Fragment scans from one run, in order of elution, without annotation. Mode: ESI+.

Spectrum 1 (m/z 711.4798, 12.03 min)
# Peak m/z	Height
216.9205	66
365.1358	51
563.3797	50
686.7962	125
687.1415	112
687.4702	69
706.8209	90
707.1582	111
707.4854	358
707.8234	999
708.1569	578
708.4890	158
709.1589	56
711.4784	544

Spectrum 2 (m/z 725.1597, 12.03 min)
# Peak m/z	Height
706.1494	899
706.4838	999
706.8186	577
707.1545	225
707.4889	86
725.1600	268

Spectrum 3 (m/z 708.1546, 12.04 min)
# Peak m/z	Height
706.1501	831
706.4847	999

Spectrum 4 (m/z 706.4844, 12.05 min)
# Peak m/z	Height
705.4755	5
705.8089	8
706.1503	862
706.3374	5
706.4847	999
706.8192	677

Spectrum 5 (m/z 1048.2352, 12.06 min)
# Peak m/z	Height
216.9206	23
226.9525	35
362.9261	16
706.8197	18
1048.2328	999

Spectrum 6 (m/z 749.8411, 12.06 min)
# Peak m/z	Height
158.9651	40
216.9223	180
226.9507	127
410.8571	46
706.1487	588
706.4838	531
706.8173	226
707.1536	207
707.4899	55
707.8139	50
724.8224	125
725.1680	51
725.8264	86
749.8383	999

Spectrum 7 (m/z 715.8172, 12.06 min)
# Peak m/z	Height
87.0440	85
216.9211	376
226.9520	117
380.2440	121
389.2555	87
438.2922	116
447.2895	117
467.3033	89
563.3773	91
621.4238	104
679.4620	152
700.4764	91
712.4750	87
715.8156	999

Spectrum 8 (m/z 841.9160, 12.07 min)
# Peak m/z	Height
90.9764	76
158.9655	53
206.8946	36
216.9242	42
218.9195	47
226.9521	151
706.1592	99
706.4781	90
706.8086	71
783.5478	73
783.8754	117
784.2141	80
784.5440	50
841.9152	999

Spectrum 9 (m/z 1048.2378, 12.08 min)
# Peak m/z	Height
216.9264	22
226.9497	42
420.8867	9
1048.2339	999

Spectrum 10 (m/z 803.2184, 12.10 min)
# Peak m/z	Height
158.9639	97
200.9511	251
216.9235	86
226.9507	555
336.9252	110
352.8947	93
394.8839	96
706.4907	96
783.5403	970
783.8746	999
784.2063	485
784.5394	429
785.2119	95
803.2237	724

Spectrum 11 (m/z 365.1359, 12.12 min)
# Peak m/z	Height
90.9763	999
158.9634	836
159.9680	49
184.8873	92
226.9520	340
365.1385	109

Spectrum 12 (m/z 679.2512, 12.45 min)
# Peak m/z	Height
337.1050	415
338.1018	123
365.1366	999
366.1403	283
622.0175	42

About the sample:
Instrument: maXis
Run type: blank
Method: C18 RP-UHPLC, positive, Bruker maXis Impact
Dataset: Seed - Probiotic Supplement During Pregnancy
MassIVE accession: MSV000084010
